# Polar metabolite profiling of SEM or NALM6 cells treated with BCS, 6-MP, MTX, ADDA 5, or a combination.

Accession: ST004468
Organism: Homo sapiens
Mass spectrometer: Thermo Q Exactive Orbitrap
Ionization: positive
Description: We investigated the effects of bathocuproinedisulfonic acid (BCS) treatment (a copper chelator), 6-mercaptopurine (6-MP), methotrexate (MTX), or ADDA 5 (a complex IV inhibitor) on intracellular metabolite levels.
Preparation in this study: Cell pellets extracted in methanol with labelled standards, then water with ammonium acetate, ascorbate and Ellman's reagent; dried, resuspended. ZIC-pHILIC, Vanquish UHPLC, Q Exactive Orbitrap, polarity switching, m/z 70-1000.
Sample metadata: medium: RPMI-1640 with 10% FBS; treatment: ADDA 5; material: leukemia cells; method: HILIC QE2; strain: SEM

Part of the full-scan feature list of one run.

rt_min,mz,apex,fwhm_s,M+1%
0.09,103.087,4.0e6,8,-
0.12,123.079,4.4e6,6,-
0.12,87.092,2.7e6,6,-
0.14,124.087,2.5e8,26,-
0.14,101.071,1.1e7,12,-
0.14,140.082,8.9e6,14,-
0.14,83.060,6.9e6,8,-
0.14,122.071,6.6e6,12,-
0.14,81.045,6.1e6,14,-
0.14,126.102,4.1e6,14,-
0.14,137.082,3.9e6,8,-
0.14,112.087,3.7e6,15,-
0.14,142.098,3.6e6,12,-
0.14,163.098,3.5e6,77,-
0.14,110.071,3.2e6,12,-
0.14,85.040,2.9e6,12,-
0.14,153.113,2.6e6,15,-
0.14,111.092,2.3e6,15,-
0.14,97.076,2.2e6,12,-
0.17,179.093,5.7e6,127,-
0.17,178.109,2.3e6,129,-
0.22,85.076,2.9e7,11,-
0.22,83.060,5.9e6,8,-
0.24,98.071,5.1e7,12,-
0.24,100.063,2.3e6,15,-
0.24,111.067,1.9e6,14,-
0.42,98.071,5.1e7,9,3
0.42,125.090,1.4e7,14,-
0.42,101.071,1.0e7,9,5
0.42,83.060,6.9e6,11,-
0.42,81.045,5.6e6,11,-
0.42,167.093,5.0e6,9,-
0.42,149.082,4.5e6,9,8
0.42,137.082,3.8e6,17,-
0.42,142.097,3.3e6,9,8
0.42,130.159,3.2e6,9,-
0.42,99.055,3.0e6,9,-
0.42,100.063,2.3e6,9,6
0.42,153.077,2.3e6,9,-
0.42,97.076,2.2e6,9,4
